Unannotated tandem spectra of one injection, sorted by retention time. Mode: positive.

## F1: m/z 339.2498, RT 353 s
84.0409   97 | 102.9672   80 | 109.1019   97 | 122.8474   83 | 123.0782   87 | 139.1162   107 | 151.0723   90 | 166.0989   97 | 179.1003   93 | 180.0991   90 | 181.1324   110 | 186.0386   107 | 203.1078   127 | 206.1591   87 | 211.0681   80 | 217.1561   93 | 248.0840   100 | 256.1436   123 | 260.1573   97 | 277.0819   97 | 282.1752   87 | 298.1147   113 | 304.2367   123 | 307.1768   213 | 307.7140   93 | 314.1706   107 | 316.6687   107 | 317.1521   160 | 318.1427   87 | 320.6939   176 | 323.1555   107 | 328.1667   206 | 337.0980   97 | 337.1786   93 | 337.2319   133 | 339.2544   999

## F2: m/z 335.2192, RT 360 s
81.0688   54 | 95.0839   59 | 105.0706   56 | 138.0115   72 | 153.1262   59 | 158.0944   65 | 161.1304   52 | 187.0683   67 | 187.0935   52 | 191.1065   65 | 223.1221   91 | 230.1253   52 | 233.1688   59 | 240.0258   50 | 243.1533   72 | 248.1715   48 | 253.1700   52 | 259.0802   56 | 265.1393   70 | 269.1121   61 | 275.1709   52 | 279.2280   80 | 289.2070   65 | 291.1458   48 | 299.2362   56 | 306.1796   67 | 307.2960   106 | 312.1602   80 | 312.6787   54 | 315.1775   63 | 315.9263   56 | 324.6595   74 | 326.1577   59 | 333.1563   91 | 333.2063   326 | 335.2231   999

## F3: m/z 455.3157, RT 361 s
84.0805   252 | 109.1021   266 | 119.0855   280 | 128.0758   275 | 131.0867   210 | 133.1027   252 | 149.1300   481 | 159.0832   290 | 159.1152   285 | 177.1654   294 | 185.1339   257 | 187.1479   443 | 189.1616   411 | 199.1506   541 | 205.1595   215 | 207.1494   196 | 213.1509   210 | 219.1420   229 | 231.1766   378 | 233.1572   261 | 241.1117   233 | 249.1514   205 | 257.2192   290 | 290.1650   224 | 301.1825   229 | 315.2290   280 | 351.1963   201 | 394.3341   215 | 409.3454   439 | 437.3011   495 | 437.3409   434 | 438.3233   243 | 439.3216   215 | 453.1901   411 | 453.2932   378 | 455.3138   999

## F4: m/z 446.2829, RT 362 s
81.0666   209 | 115.0781   151 | 129.0840   168 | 143.0937   147 | 171.1185   131 | 173.1291   131 | 178.1274   164 | 178.1656   135 | 187.1448   192 | 207.1096   139 | 231.1531   217 | 245.1440   139 | 249.1933   151 | 255.1857   135 | 267.2169   147 | 269.1850   172 | 271.2035   503 | 285.1843   197 | 286.2213   168 | 289.2135   397 | 295.2411   147 | 388.2023   188 | 390.2062   279 | 395.7118   147 | 402.1803   160 | 408.2932   139 | 409.2754   151 | 411.2925   225 | 416.2379   610 | 426.1925   160 | 429.3056   262 | 443.2849   503 | 443.3531   168 | 444.2985   500 | 444.3527   516 | 446.2765   999

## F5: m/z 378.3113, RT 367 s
95.0618   16 | 240.2713   14 | 303.2791   26 | 305.2947   430 | 306.2990   72 | 307.2973   22 | 332.3083   153 | 333.3066   57 | 334.3246   78 | 335.3185   20 | 340.2645   14 | 359.2767   15 | 361.2847   25 | 378.3117   999

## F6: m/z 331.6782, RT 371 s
82.1084   597 | 95.0858   919 | 97.0657   356 | 109.1031   448 | 121.0984   678 | 162.0640   356 | 165.1247   344 | 171.1114   643 | 173.1297   344 | 180.0342   368 | 180.1843   471 | 182.1002   413 | 203.1467   333 | 205.0305   723 | 209.1320   379 | 210.1414   425 | 215.1709   333 | 225.1352   482 | 229.1350   402 | 254.1373   402 | 259.2147   436 | 261.2139   804 | 262.1302   333 | 265.1132   574 | 266.1570   609 | 271.1398   999 | 277.1537   333 | 279.1428   735 | 279.2331   941 | 297.2489   643 | 300.1654   494 | 309.1530   344 | 320.1743   448 | 322.1201   390 | 325.2718   379 | 329.6775   413

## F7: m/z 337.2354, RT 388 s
86.9752   49 | 91.0525   47 | 95.0881   52 | 121.0990   45 | 122.1037   43 | 125.0993   51 | 131.0003   49 | 135.1157   107 | 137.1352   56 | 155.0602   49 | 175.1184   63 | 182.1114   58 | 193.0636   49 | 195.1355   51 | 203.1829   58 | 214.1222   43 | 215.1375   69 | 219.1863   67 | 225.1585   54 | 228.1268   54 | 260.1060   45 | 261.0453   76 | 274.1702   78 | 286.1838   105 | 287.1127   70 | 300.2037   45 | 306.1897   51 | 306.8142   52 | 307.1505   51 | 312.9407   74 | 316.1588   52 | 318.2585   69 | 319.1534   49 | 335.2244   365 | 335.7009   47 | 337.2352   999

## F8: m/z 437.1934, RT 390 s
120.0103   40 | 136.1206   35 | 147.1169   31 | 164.1087   36 | 177.1393   34 | 189.1265   68 | 189.1588   108 | 201.1590   35 | 202.1168   33 | 217.1954   35 | 219.1746   63 | 224.2391   58 | 235.1712   40 | 245.1282   41 | 268.0546   39 | 277.1440   50 | 294.2094   40 | 305.1645   39 | 311.2477   31 | 313.2473   33 | 339.2231   38 | 356.1850   33 | 361.2127   35 | 361.2472   40 | 393.3064   33 | 416.7451   50 | 418.2576   35 | 419.3310   38 | 421.3556   34 | 424.2109   38 | 426.2600   31 | 432.9635   56 | 434.1858   31 | 435.2329   58 | 435.3288   182 | 437.1875   999

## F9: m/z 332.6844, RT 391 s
137.1346   256 | 138.0647   210 | 140.0656   204 | 149.0423   322 | 151.0769   355 | 161.0858   204 | 167.8012   250 | 173.1298   440 | 174.1049   210 | 181.0537   210 | 187.0259   270 | 192.1300   217 | 205.0938   210 | 217.1455   256 | 218.1525   348 | 222.1206   250 | 227.1539   664 | 228.1548   270 | 231.1567   401 | 240.1488   519 | 249.1497   828 | 262.1418   605 | 271.1412   999 | 275.1507   217 | 277.1210   263 | 280.1526   296 | 289.1620   743 | 290.1706   210 | 292.1656   237 | 300.1677   243 | 309.6678   348 | 310.6746   204 | 313.2677   223 | 315.1983   270 | 321.1747   493 | 330.6943   210

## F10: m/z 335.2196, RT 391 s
97.1029   98 | 110.1030   116 | 151.0782   143 | 169.0921   113 | 179.0381   113 | 181.0834   128 | 182.1637   98 | 187.1528   161 | 190.1641   101 | 191.1130   124 | 191.1403   105 | 202.1165   105 | 218.1480   165 | 226.2207   146 | 227.1504   98 | 230.1427   113 | 231.0804   101 | 238.1428   113 | 240.1484   101 | 247.0732   165 | 247.1441   124 | 259.0869   143 | 265.1164   101 | 271.1337   105 | 272.1460   402 | 273.1661   120 | 289.1575   98 | 303.1064   116 | 303.6958   120 | 307.0931   116 | 311.6818   135 | 311.7467   101 | 319.2304   139 | 333.1151   101 | 333.1966   188 | 335.2188   999

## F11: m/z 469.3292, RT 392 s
81.0680   220 | 95.0815   201 | 109.1002   142 | 119.0861   179 | 135.1172   179 | 139.1127   124 | 144.0979   173 | 147.1145   182 | 155.0111   155 | 156.0940   127 | 159.1152   155 | 175.1463   281 | 184.0716   281 | 189.1596   257 | 195.1182   158 | 201.1629   266 | 203.1835   124 | 207.1704   139 | 213.1624   210 | 221.1911   186 | 231.1393   145 | 233.1885   124 | 239.1853   170 | 265.1941   127 | 275.1678   176 | 285.2374   405 | 286.2484   331 | 297.2514   139 | 388.2315   155 | 433.3149   142 | 440.3278   170 | 451.3175   241 | 467.2978   263 | 467.3189   291 | 467.3523   136 | 469.3311   999

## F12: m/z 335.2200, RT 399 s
95.0885   58 | 133.1031   44 | 135.0844   41 | 145.0502   54 | 148.1217   52 | 155.0632   44 | 157.1239   55 | 159.1131   34 | 160.0103   43 | 191.1053   35 | 199.1149   40 | 207.0633   43 | 216.1763   37 | 225.1228   41 | 240.1468   41 | 254.1672   38 | 262.2248   40 | 272.1411   37 | 283.2054   51 | 291.1565   37 | 291.1855   40 | 303.1636   38 | 303.6678   54 | 305.1609   40 | 305.1810   41 | 309.1692   35 | 312.7009   47 | 313.1782   54 | 317.1762   38 | 317.2087   75 | 322.1834   52 | 323.6534   35 | 326.1850   41 | 332.1877   51 | 333.2066   81 | 335.2179   999

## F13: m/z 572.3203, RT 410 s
79.0552   59 | 85.1021   61 | 107.0476   65 | 122.0611   214 | 137.1345   67 | 140.0692   127 | 158.0798   531 | 176.0923   329 | 177.1008   81 | 236.8557   87 | 237.2214   105 | 285.1642   73 | 294.0696   87 | 299.2574   967 | 332.1617   71 | 337.1761   63 | 372.7479   87 | 383.4625   73 | 457.4473   63 | 491.5573   83 | 500.2798   89 | 510.2591   77 | 518.2838   688 | 519.2958   141 | 527.2979   63 | 536.2811   91 | 540.0772   69 | 554.3180   61 | 554.8953   77 | 569.2824   399 | 569.3378   109 | 569.3810   73 | 570.2838   113 | 570.3773   135 | 570.7851   83 | 572.3174   999

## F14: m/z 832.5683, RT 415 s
299.2590   397 | 300.2579   85 | 422.2661   107 | 423.2643   30 | 437.2008   50 | 440.2763   999 | 441.2788   146 | 442.2816   65

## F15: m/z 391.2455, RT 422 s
149.0256   14 | 203.1760   11 | 389.2663   326 | 391.2449   999

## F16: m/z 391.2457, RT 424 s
97.0995   9 | 110.0725   15 | 119.0847   8 | 121.0976   13 | 140.0043   9 | 145.0998   8 | 149.0225   10 | 158.9957   11 | 167.0320   18 | 175.1514   22 | 180.1516   15 | 199.2076   12 | 234.0935   10 | 238.0848   10 | 251.1764   9 | 253.1985   10 | 279.2071   9 | 296.2860   15 | 298.9765   9 | 309.1693   10 | 309.1934   10 | 347.0417   14 | 347.1702   11 | 347.2044   12 | 353.1207   11 | 354.2354   15 | 359.2598   11 | 365.2778   11 | 374.2325   13 | 378.2093   15 | 382.1465   10 | 389.1693   14 | 389.2664   146 | 389.3088   14 | 389.3497   15 | 391.2450   999

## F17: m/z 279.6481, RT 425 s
86.0921   321 | 99.0425   321 | 111.1188   456 | 121.0227   420 | 123.1191   913 | 130.9991   432 | 135.1159   567 | 136.1204   333 | 136.9336   432 | 151.1113   407 | 158.0374   370 | 161.0162   407 | 162.9459   839 | 167.0328   432 | 184.0761   888 | 192.9580   666 | 204.1086   321 | 210.9707   740 | 222.1058   382 | 228.9778   999 | 229.9841   321 | 240.0979   901 | 244.9442   370 | 249.1275   666 | 250.1320   456 | 253.1976   345 | 264.2904   358 | 270.1436   407

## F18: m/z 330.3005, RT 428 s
75.0628   41 | 83.0879   43 | 86.0585   37 | 98.9845   74 | 104.1049   49 | 105.0684   46 | 109.0981   44 | 117.0724   44 | 120.0752   37 | 137.1001   57 | 144.0959   43 | 155.0591   47 | 163.1120   46 | 199.1253   38 | 227.0702   38 | 232.1875   54 | 238.2198   51 | 240.2661   38 | 247.1662   38 | 254.2794   54 | 259.1241   55 | 264.2667   97 | 265.2686   106 | 266.1387   43 | 271.2799   66 | 278.1566   40 | 282.2800   144 | 287.1465   55 | 287.1741   44 | 295.1882   41 | 298.1814   49 | 310.1455   44 | 312.2838   101 | 318.1392   43 | 328.2912   54 | 330.2977   999

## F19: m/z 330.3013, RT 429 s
75.0631   54 | 81.0713   51 | 83.0869   59 | 86.0589   43 | 90.0533   65 | 95.0889   43 | 115.0613   43 | 117.0532   48 | 119.0825   40 | 123.1177   40 | 130.0862   70 | 131.0887   41 | 137.0633   46 | 175.1448   48 | 211.0776   38 | 218.1223   41 | 238.2422   40 | 241.0763   48 | 264.1780   49 | 270.2764   75 | 273.1824   49 | 275.1490   46 | 282.2786   81 | 284.1891   43 | 294.2871   84 | 296.1409   59 | 299.1537   53 | 299.6843   53 | 300.2858   89 | 306.0930   41 | 311.2847   78 | 312.2914   88 | 313.2942   81 | 322.3347   43 | 328.6597   115 | 330.2975   999

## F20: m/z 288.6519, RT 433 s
86.0975   314 | 93.0739   471 | 129.0583   281 | 146.0332   281 | 150.1318   314 | 162.9614   471 | 167.0075   270 | 181.0238   281 | 181.9641   326 | 184.0763   707 | 188.9319   337 | 191.0399   326 | 192.9581   359 | 196.9231   348 | 199.1222   314 | 208.1024   314 | 210.1117   359 | 211.0209   270 | 215.1343   292 | 215.9441   292 | 224.1457   281 | 227.0529   292 | 231.9883   292 | 233.0830   393 | 236.2072   314 | 237.9884   494 | 240.0995   842 | 240.9622   427 | 255.9996   999 | 268.7404   303 | 269.1668   303 | 275.0774   561 | 280.0215   561 | 287.1362   337

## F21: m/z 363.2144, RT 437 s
95.0636   44 | 129.0702   32 | 130.0733   27 | 143.0695   43 | 145.0999   32 | 149.0213   51 | 151.0870   35 | 159.1135   26 | 168.0361   31 | 170.0783   35 | 171.1154   26 | 173.1225   31 | 185.9594   34 | 205.0625   26 | 219.1001   27 | 221.0630   22 | 226.9741   22 | 244.1636   35 | 263.0666   23 | 276.0776   23 | 287.1219   23 | 297.1847   34 | 298.1775   23 | 311.1019   27 | 319.1946   24 | 326.2843   24 | 332.1975   55 | 333.3336   37 | 340.7646   37 | 341.6915   32 | 345.1679   37 | 352.2442   39 | 360.0054   35 | 361.1927   32 | 361.2349   130 | 363.2128   999

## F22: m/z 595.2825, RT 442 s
120.0884   60 | 149.1318   47 | 172.9626   73 | 176.9897   72 | 184.0574   49 | 184.1334   49 | 205.1001   47 | 208.0608   61 | 211.1475   58 | 218.9942   55 | 220.0183   47 | 265.0072   133 | 283.0217   266 | 295.2085   89 | 300.2885   223 | 313.2735   370 | 322.2541   79 | 337.2677   116 | 339.2929   98 | 344.3098   47 | 347.1709   57 | 353.2743   67 | 369.1939   50 | 415.2227   134 | 433.2378   121 | 437.7797   53 | 458.7841   67 | 462.2654   115 | 480.2871   58 | 481.2803   107 | 503.2092   49 | 519.2995   63 | 532.2313   55 | 592.3387   75 | 593.3366   76 | 595.2840   999

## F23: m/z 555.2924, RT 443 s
87.0991   88 | 109.0448   107 | 117.0756   132 | 122.0597   222 | 122.1051   90 | 140.0709   254 | 155.0110   706 | 184.0734   271 | 206.1207   173 | 220.0367   511 | 223.1502   139 | 239.2389   107 | 266.2051   88 | 268.2280   88 | 276.0809   105 | 298.1998   95 | 313.2729   999 | 314.2828   98 | 317.0622   147 | 355.2887   103 | 358.1604   105 | 385.2805   188 | 386.2791   98 | 393.2451   232 | 394.2458   117 | 438.3542   93 | 449.1947   100 | 451.2068   88 | 461.2836   83 | 522.8126   88 | 537.2780   315 | 540.2968   90 | 552.3265   85 | 553.2800   274 | 553.3386   95 | 555.2915   513

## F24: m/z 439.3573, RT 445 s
81.0691   100 | 95.0846   188 | 106.0487   98 | 119.0838   85 | 133.1014   269 | 136.1186   141 | 141.9645   108 | 149.1351   249 | 163.1440   90 | 172.1091   90 | 173.1396   85 | 175.1183   256 | 175.1502   171 | 177.1611   105 | 189.1644   236 | 191.1759   186 | 203.1775   241 | 205.1958   196 | 206.1992   105 | 249.1565   83 | 249.1843   153 | 263.2106   83 | 273.1888   98 | 299.2570   115 | 313.1827   80 | 313.2708   98 | 325.1789   151 | 355.2710   88 | 408.2120   85 | 421.3428   138 | 422.2549   85 | 423.3271   120 | 431.2178   90 | 437.2991   93 | 437.3371   130 | 439.3618   999

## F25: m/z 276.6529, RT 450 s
83.0857   388 | 104.1007   432 | 113.9938   477 | 125.1343   403 | 136.9310   716 | 137.1379   582 | 161.1019   597 | 163.0188   403 | 165.0449   358 | 172.9560   999 | 184.0743   626 | 187.1475   358 | 197.0911   686 | 198.9657   716 | 213.9589   821 | 219.1410   522 | 225.1167   313 | 230.0237   492 | 237.1346   567 | 243.2046   403 | 245.1445   403 | 252.1984   388 | 257.2660   313 | 259.1434   343 | 261.2273   343 | 268.1528   313 | 269.9886   373

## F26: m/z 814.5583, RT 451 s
104.1064   68 | 146.9828   49 | 313.2731   68 | 459.2483   328 | 460.2499   87 | 518.3209   999 | 519.3229   258

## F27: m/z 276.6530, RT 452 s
81.0704   796 | 84.0465   525 | 95.0868   999 | 119.0854   508 | 125.0020   559 | 131.0232   423 | 135.1205   322 | 146.9852   356 | 151.1444   423 | 162.9422   288 | 172.9541   440 | 173.1362   559 | 182.9871   372 | 190.9411   745 | 195.1479   728 | 214.9195   372 | 214.9562   305 | 221.0219   322 | 221.1175   576 | 222.1434   356 | 223.1605   610 | 229.9809   288 | 231.1743   491 | 236.1352   610 | 240.2374   406 | 244.9382   305 | 245.1410   406 | 254.9899   322 | 255.1428   491 | 258.1411   390 | 259.1373   559 | 263.1573   390 | 268.1632   508 | 273.1414   356 | 274.0158   356

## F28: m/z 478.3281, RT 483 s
85.0253   41 | 104.1058   42 | 121.1043   49 | 133.1038   45 | 137.1311   71 | 165.0658   56 | 165.0881   106 | 165.1311   42 | 173.1348   43 | 184.0758   175 | 213.1587   59 | 229.0544   59 | 233.1491   39 | 240.1477   59 | 243.2118   57 | 268.1130   39 | 306.2823   42 | 310.2392   91 | 315.2824   46 | 320.0941   43 | 321.7148   42 | 327.0916   45 | 380.2130   53 | 383.1664   45 | 399.3243   41 | 415.2512   39 | 422.2987   46 | 443.3542   76 | 451.2672   45 | 455.3087   45 | 459.2171   94 | 470.3366   62 | 475.3068   88 | 476.3647   91 | 476.3912   92 | 478.3276   999

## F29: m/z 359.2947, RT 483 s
79.0519   137 | 88.0751   149 | 95.0827   236 | 97.1020   129 | 121.0988   191 | 123.1189   286 | 131.0912   178 | 135.1168   228 | 141.9934   137 | 147.1172   187 | 149.1314   178 | 160.1182   124 | 161.1333   166 | 163.0739   203 | 163.1466   220 | 164.1481   170 | 165.1275   319 | 173.1145   124 | 181.1145   124 | 195.1372   174 | 231.1728   149 | 231.1965   124 | 243.2092   253 | 261.2186   182 | 265.1881   178 | 265.2503   129 | 282.2808   129 | 295.8141   137 | 297.2463   137 | 299.6870   129 | 303.2078   149 | 310.3239   253 | 341.2772   290 | 346.3034   178 | 357.2662   274 | 359.2911   999

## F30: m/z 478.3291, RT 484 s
109.1010   107 | 121.0801   45 | 131.0881   67 | 132.1015   67 | 139.1098   48 | 155.0107   120 | 165.0939   141 | 179.1839   48 | 184.0744   49 | 202.1017   45 | 203.1027   52 | 205.1185   51 | 206.0712   48 | 213.1295   54 | 223.1377   59 | 225.1493   46 | 231.1336   51 | 232.0583   48 | 274.1851   51 | 290.2069   48 | 310.3145   49 | 317.1112   51 | 335.1329   56 | 370.2239   86 | 375.2482   51 | 407.6692   51 | 430.3859   54 | 441.3423   61 | 443.3556   107 | 445.2871   48 | 446.2134   58 | 475.2935   54 | 475.3272   65 | 476.3328   65 | 476.3898   253 | 478.3299   999

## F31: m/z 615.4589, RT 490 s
317.2071   69 | 319.2223   999 | 320.2303   189 | 420.1945   33 | 612.2947   214 | 613.2957   66

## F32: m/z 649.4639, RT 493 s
155.0094   17 | 173.0187   9 | 178.8445   8 | 184.0703   11 | 204.1161   8 | 219.0488   9 | 244.1310   8 | 285.0779   10 | 304.9849   8 | 307.1016   8 | 315.2451   10 | 317.0690   8 | 319.2215   21 | 335.2166   31 | 336.1935   9 | 337.2440   17 | 339.1603   8 | 351.1625   50 | 351.2064   9 | 352.1646   16 | 353.2120   8 | 355.2767   8 | 471.3471   64 | 472.3216   11 | 477.3075   9 | 488.2576   8 | 498.7911   8 | 512.3050   10 | 611.4796   8 | 614.3474   9 | 646.3589   10 | 646.4280   10 | 647.3574   16 | 647.4078   22 | 647.9143   9 | 649.4635   999

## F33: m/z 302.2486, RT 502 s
95.0854   48 | 97.0626   44 | 97.9900   74 | 107.0764   40 | 109.0976   34 | 109.1079   37 | 121.1011   60 | 130.0786   74 | 143.0362   72 | 145.1026   57 | 163.1475   40 | 164.1528   37 | 171.1105   62 | 173.1354   83 | 179.0574   42 | 187.1507   32 | 201.1501   38 | 203.1771   53 | 206.1136   39 | 227.1161   42 | 238.1571   58 | 251.1602   39 | 251.1825   38 | 260.1748   109 | 261.1731   52 | 265.2525   45 | 272.1859   80 | 280.0210   35 | 281.1870   248 | 283.1908   40 | 283.2787   35 | 289.6874   133 | 290.1970   119 | 292.1949   999 | 292.6928   252 | 293.1912   35

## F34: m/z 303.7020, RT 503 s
81.0700   36 | 95.0855   61 | 97.9903   50 | 117.0678   35 | 119.0865   50 | 123.1161   46 | 131.0895   94 | 149.1260   77 | 151.1442   35 | 161.0483   37 | 161.1360   43 | 211.2068   84 | 214.0813   35 | 217.1893   41 | 242.1559   49 | 253.7286   32 | 260.1702   157 | 262.8821   40 | 263.1756   46 | 265.8250   37 | 267.2136   44 | 272.1799   98 | 281.1910   87 | 283.6937   54 | 286.2548   48 | 289.6904   91 | 290.1633   40 | 290.1956   36 | 292.1933   999 | 292.6943   571 | 293.1298   31 | 293.1956   46 | 297.2102   32 | 300.1701   40 | 301.2012   50 | 301.6823   31

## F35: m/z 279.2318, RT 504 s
81.0688   265 | 95.0886   192 | 97.0996   123 | 109.1002   82 | 113.0976   87 | 120.0873   137 | 121.0365   105 | 123.1170   110 | 136.8583   100 | 137.1338   187 | 139.1065   132 | 147.0379   137 | 147.1172   119 | 149.0212   105 | 154.9389   141 | 162.9477   96 | 165.1180   150 | 169.1207   100 | 174.9889   105 | 179.1416   105 | 181.1526   78 | 184.0685   114 | 187.1525   91 | 191.1249   87 | 191.1477   100 | 198.9689   119 | 199.1048   114 | 205.0869   110 | 210.9714   91 | 228.9787   160 | 233.2252   150 | 234.2295   110 | 240.0972   128 | 261.2287   91 | 263.1804   100 | 279.2342   999

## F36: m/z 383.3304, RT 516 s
95.0849   114 | 110.1073   210 | 120.0792   107 | 135.1136   164 | 137.1347   121 | 141.0712   103 | 145.0997   175 | 146.0974   150 | 149.1381   260 | 161.1324   221 | 163.1517   342 | 166.1329   114 | 174.1390   114 | 175.0762   103 | 177.1622   228 | 179.2072   171 | 189.1584   114 | 201.1194   175 | 201.1651   193 | 207.1785   185 | 219.1749   111 | 230.1951   111 | 233.1908   221 | 245.1608   128 | 246.1506   118 | 267.1396   103 | 268.1393   118 | 270.2281   100 | 324.2980   118 | 326.3092   121 | 341.1668   114 | 349.1696   132 | 357.2327   103 | 365.3246   157 | 366.3143   111 | 383.3289   999

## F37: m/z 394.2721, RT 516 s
98.9853   67 | 110.0731   43 | 114.0881   43 | 121.1067   48 | 149.0221   70 | 179.1438   53 | 183.0460   43 | 191.1494   45 | 201.1643   53 | 203.1427   39 | 213.0488   41 | 237.1511   39 | 247.1350   65 | 265.1348   48 | 267.2098   81 | 294.2811   39 | 301.1746   38 | 303.2023   39 | 303.2612   41 | 305.2456   50 | 316.9471   39 | 350.3519   74 | 351.7695   53 | 352.7172   58 | 353.2662   43 | 355.1764   51 | 355.2071   57 | 361.3118   38 | 375.2977   39 | 376.2595   50 | 377.1335   41 | 378.2976   39 | 392.2664   58 | 392.3530   41 | 392.7001   51 | 394.2723   999

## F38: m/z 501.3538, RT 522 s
128.0253   42 | 130.0677   27 | 131.0021   30 | 178.1241   24 | 180.0374   38 | 199.1152   26 | 219.9352   27 | 226.0889   28 | 227.0701   25 | 229.1849   26 | 230.1757   40 | 231.0621   40 | 233.0700   25 | 244.0539   31 | 293.2160   58 | 297.1104   26 | 336.2566   33 | 345.7481   29 | 365.1266   29 | 372.6783   27 | 373.3208   26 | 409.2415   29 | 453.1481   33 | 464.2769   25 | 470.7189   41 | 479.2986   31 | 480.2961   28 | 481.2742   41 | 481.3115   37 | 489.3164   25 | 492.2564   26 | 498.3114   49 | 498.3488   43 | 498.7855   27 | 499.3259   434 | 501.3480   999

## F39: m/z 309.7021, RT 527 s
81.0673   80 | 93.0709   80 | 121.1048   82 | 123.1202   82 | 135.1176   129 | 139.1114   115 | 161.1342   80 | 219.1734   82 | 224.1332   77 | 230.1482   443 | 231.2134   115 | 238.1449   115 | 239.1540   572 | 241.1459   77 | 245.0501   82 | 248.1542   195 | 249.1653   164 | 251.1680   87 | 257.1671   183 | 266.1682   237 | 280.6903   115 | 287.1906   91 | 289.1559   87 | 292.2643   246 | 296.1966   94 | 298.1904   999 | 298.6989   621 | 299.1909   284 | 300.1958   131 | 301.1519   108 | 305.9601   80 | 307.1975   825 | 307.2699   84 | 307.7007   277 | 308.1852   103 | 309.6976   96

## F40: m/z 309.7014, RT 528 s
81.0682   125 | 97.9907   117 | 107.0867   71 | 151.1115   50 | 175.0248   53 | 175.1428   51 | 198.1409   58 | 203.1792   74 | 213.1644   60 | 217.1544   51 | 235.8078   64 | 236.1502   51 | 239.1573   454 | 240.1511   90 | 248.1615   180 | 249.1369   60 | 257.1666   273 | 266.1702   140 | 277.6917   114 | 284.6915   64 | 286.6906   76 | 287.2542   51 | 291.1101   53 | 291.1690   82 | 292.2701   169 | 295.6830   119 | 296.1906   132 | 297.6857   68 | 298.1309   51 | 298.1938   999 | 298.6945   560 | 299.1944   114 | 300.1970   80 | 305.1975   58 | 307.1999   367 | 307.6957   270

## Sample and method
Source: Mus musculus
Acquired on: maXis
Treatment: normal chow diet
Antibiotics: none
Time: 2-3 months
Strain: FVB
Material: feces
Method: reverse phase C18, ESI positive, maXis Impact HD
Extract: ethanol-water (9:1)
Study: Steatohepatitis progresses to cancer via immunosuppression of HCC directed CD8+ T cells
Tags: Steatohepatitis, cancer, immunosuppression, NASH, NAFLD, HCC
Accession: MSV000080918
